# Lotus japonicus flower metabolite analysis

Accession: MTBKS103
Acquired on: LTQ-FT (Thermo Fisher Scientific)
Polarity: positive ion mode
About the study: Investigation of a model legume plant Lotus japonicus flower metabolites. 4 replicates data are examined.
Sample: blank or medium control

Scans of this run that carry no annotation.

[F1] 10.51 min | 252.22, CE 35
m/z 207.10/10000;208.11/1021;235.29/217;197.18/117;209.18/116.

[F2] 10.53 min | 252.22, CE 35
m/z 207.10/10000;208.12/1002;234.62/107.

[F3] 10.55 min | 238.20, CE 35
m/z 193.01/10000;133.14/2230;221.08/2183;219.07/1411;89.08/959;194.05/730;196.98/713;220.21/688;177.15/520;195.00/417;207.03/360;191.05/322;195.88/312;163.08/245;201.27/237;203.17/225;151.21/189;175.13/178.

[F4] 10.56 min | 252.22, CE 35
m/z 207.03/10000;208.10/1267;235.13/259;209.14/229.

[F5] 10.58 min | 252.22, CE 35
m/z 207.12/10000;208.12/914;234.89/240;209.03/190.

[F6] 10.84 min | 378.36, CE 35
m/z 130.09/10000;360.97/441;331.07/213;333.09/195;337.89/176;336.93/175;289.11/171;331.95/128.

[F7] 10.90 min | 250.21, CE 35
m/z 172.96/10000;114.92/2864;116.98/1183;174.06/1135;174.97/743;101.00/516;231.09/378;115.95/255;133.03/130;232.10/101.

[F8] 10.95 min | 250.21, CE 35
m/z 173.06/10000;114.98/3320;117.10/1261;174.03/1078;174.97/809;101.03/657;230.83/450;116.10/238;208.97/179;232.13/109;191.02/103;133.19/101.

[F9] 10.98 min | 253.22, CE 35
m/z 207.06/10000;208.11/989;234.95/130.

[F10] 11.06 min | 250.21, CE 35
m/z 172.98/10000;114.91/3379;116.99/1306;174.01/880;175.00/752;230.87/507;101.17/496;115.99/401;118.09/127;231.96/126;132.84/117;190.95/113;159.24/112.

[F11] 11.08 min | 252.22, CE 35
m/z 207.04/10000;208.16/1113;235.12/150;209.01/118;151.13/105.

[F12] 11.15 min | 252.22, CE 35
m/z 207.07/10000;208.07/1000;235.41/117.

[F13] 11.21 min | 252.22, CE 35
m/z 207.08/10000;208.10/1231;235.24/144;208.98/127;234.39/126.

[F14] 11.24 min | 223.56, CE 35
m/z 207.11/10000;182.74/146.

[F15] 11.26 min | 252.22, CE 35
m/z 207.05/10000;208.00/1008;235.04/236;209.20/166.

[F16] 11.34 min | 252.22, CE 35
m/z 207.05/10000;208.04/1086;235.04/221;209.17/155;197.20/148;151.13/111.

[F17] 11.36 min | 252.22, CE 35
m/z 207.14/10000;208.10/1092;235.12/283;209.18/165.

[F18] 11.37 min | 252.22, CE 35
m/z 207.07/10000;208.10/884;235.05/262.

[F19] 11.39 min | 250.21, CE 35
m/z 173.03/10000;114.94/3108;117.10/1372;174.09/1259;175.04/745;230.92/498;100.98/489;116.16/308;208.96/149;134.98/129;118.15/110;159.11/109.

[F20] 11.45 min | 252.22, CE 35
m/z 207.11/10000;208.22/1057;235.04/227;197.18/131;209.21/122;211.97/100.

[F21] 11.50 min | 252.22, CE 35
m/z 207.12/10000;208.13/1099;235.05/246;209.26/178.

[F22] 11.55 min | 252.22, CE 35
m/z 207.08/10000;208.11/1091;235.02/338;197.19/196;209.15/130.

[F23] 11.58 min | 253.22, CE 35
m/z 207.04/10000;208.11/987;235.19/287;211.10/111;197.12/109.

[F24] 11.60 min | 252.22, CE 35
m/z 207.03/10000;208.16/1158;209.15/184;235.22/132.

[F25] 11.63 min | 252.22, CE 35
m/z 207.11/10000;208.23/1242;234.93/233;209.19/139;211.09/105.

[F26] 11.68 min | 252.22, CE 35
m/z 207.10/10000;208.21/1044;235.04/242;209.23/137.

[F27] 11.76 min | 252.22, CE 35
m/z 207.11/10000;208.18/1041;197.17/123;234.57/117;209.04/115.

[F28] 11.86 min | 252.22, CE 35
m/z 207.09/10000;208.14/985;235.04/274;209.25/193;197.16/137.

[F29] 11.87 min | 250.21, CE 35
m/z 173.06/10000;115.16/2830;117.03/1205;174.11/1071;175.06/733;100.95/689;231.03/591;114.54/422;116.06/264;209.00/194;132.95/138;191.09/128;232.20/122.

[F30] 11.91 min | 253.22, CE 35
m/z 207.07/10000;208.09/994;235.01/258;197.27/140.

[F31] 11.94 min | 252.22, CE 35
m/z 207.09/10000;208.19/1065;197.26/128;235.93/110.

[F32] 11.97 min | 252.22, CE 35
m/z 207.06/10000;208.05/1242;234.92/235;209.12/136.

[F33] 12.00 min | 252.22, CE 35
m/z 207.09/10000;208.11/1229;235.11/264;209.17/220;210.96/143;151.24/101.

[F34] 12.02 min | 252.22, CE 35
m/z 207.04/10000;208.15/1231;197.15/167;235.12/124;209.14/117.

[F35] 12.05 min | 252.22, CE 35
m/z 207.11/10000;208.09/1040;235.09/245;197.24/177;212.97/134;209.14/101.

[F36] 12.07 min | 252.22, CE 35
m/z 207.10/10000;208.18/1188;235.34/179;209.18/134;234.70/102.

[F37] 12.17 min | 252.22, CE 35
m/z 207.09/10000;208.21/1034;235.14/324;209.15/148;197.22/140.

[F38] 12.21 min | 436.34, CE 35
m/z 391.02/10000;392.10/2208;149.07/160;260.79/141.

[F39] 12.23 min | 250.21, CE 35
m/z 173.02/10000;114.98/3208;117.11/1407;174.12/1392;175.02/642;231.01/467;101.13/376;116.06/290;209.00/211;133.19/178;233.13/136;191.03/117.

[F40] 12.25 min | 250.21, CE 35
m/z 173.07/10000;114.94/3179;117.05/1223;174.09/1141;175.01/669;100.98/629;231.05/588;115.95/254;209.06/164;133.11/163;233.03/146;191.14/101.

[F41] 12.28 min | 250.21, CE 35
m/z 173.04/10000;114.97/3350;117.06/1318;175.08/796;174.04/780;231.03/611;101.03/522;116.15/281;132.95/181;209.06/127.

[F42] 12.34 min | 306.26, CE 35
m/z 289.02/10000;288.40/2542;265.03/1553;216.68/1151;263.93/986;145.07/950;287.13/858;258.98/811;290.08/599;261.14/550;260.03/356;281.83/231;100.12/223;269.30/208;282.75/204;159.02/163;217.92/132;229.24/113.

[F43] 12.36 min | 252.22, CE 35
m/z 207.09/10000;208.16/928;235.19/281;209.25/173;210.89/135.

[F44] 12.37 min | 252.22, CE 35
m/z 207.10/10000;208.14/886;235.10/220;209.25/120;212.90/115.

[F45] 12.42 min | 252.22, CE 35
m/z 207.08/10000;208.08/1131;235.02/318;211.00/200;197.10/184;213.20/102.

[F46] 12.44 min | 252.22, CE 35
m/z 207.05/10000;208.11/979;235.08/215;210.99/124;209.14/122.

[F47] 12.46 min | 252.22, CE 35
m/z 207.12/10000;208.15/838;235.00/189;209.08/116.

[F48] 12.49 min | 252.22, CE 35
m/z 207.06/10000;208.10/1081;234.72/154;211.02/114.

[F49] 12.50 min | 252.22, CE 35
m/z 207.03/10000;208.08/1116;235.21/204.

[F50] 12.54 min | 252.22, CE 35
m/z 207.08/10000;208.07/992;234.94/325;209.01/172.

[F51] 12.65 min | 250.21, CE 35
m/z 173.05/10000;114.99/3074;117.09/1403;174.04/1147;175.01/867;101.11/534;231.03/470;116.09/331;133.03/168;233.03/122;209.06/120;100.50/115;232.13/105;159.06/105.

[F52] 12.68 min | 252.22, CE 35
m/z 207.09/10000;208.19/1061;235.25/270;209.21/218;197.20/124.

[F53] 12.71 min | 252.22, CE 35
m/z 207.11/10000;208.15/1018;197.19/173;235.18/112.

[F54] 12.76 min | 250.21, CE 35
m/z 173.00/10000;115.01/2793;174.01/1165;117.10/1139;175.01/794;101.08/592;230.89/559;116.16/236;133.12/196;208.96/188;232.12/134;204.94/118;191.12/104.

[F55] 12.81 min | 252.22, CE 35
m/z 207.05/10000;208.18/1176;234.96/253;209.19/115.

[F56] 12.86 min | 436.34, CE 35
m/z 391.03/10000;392.03/1997;149.06/139;260.70/125.

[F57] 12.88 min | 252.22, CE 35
m/z 207.09/10000;208.09/1046;197.24/143;209.25/116;235.38/111.

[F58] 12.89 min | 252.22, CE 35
m/z 207.08/10000;208.15/1042;235.15/192;211.99/112;236.31/101.

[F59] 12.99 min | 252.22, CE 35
m/z 207.01/10000;208.14/947;235.11/326.

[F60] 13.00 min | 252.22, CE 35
m/z 207.07/10000;208.10/1229;209.17/143;235.14/123.
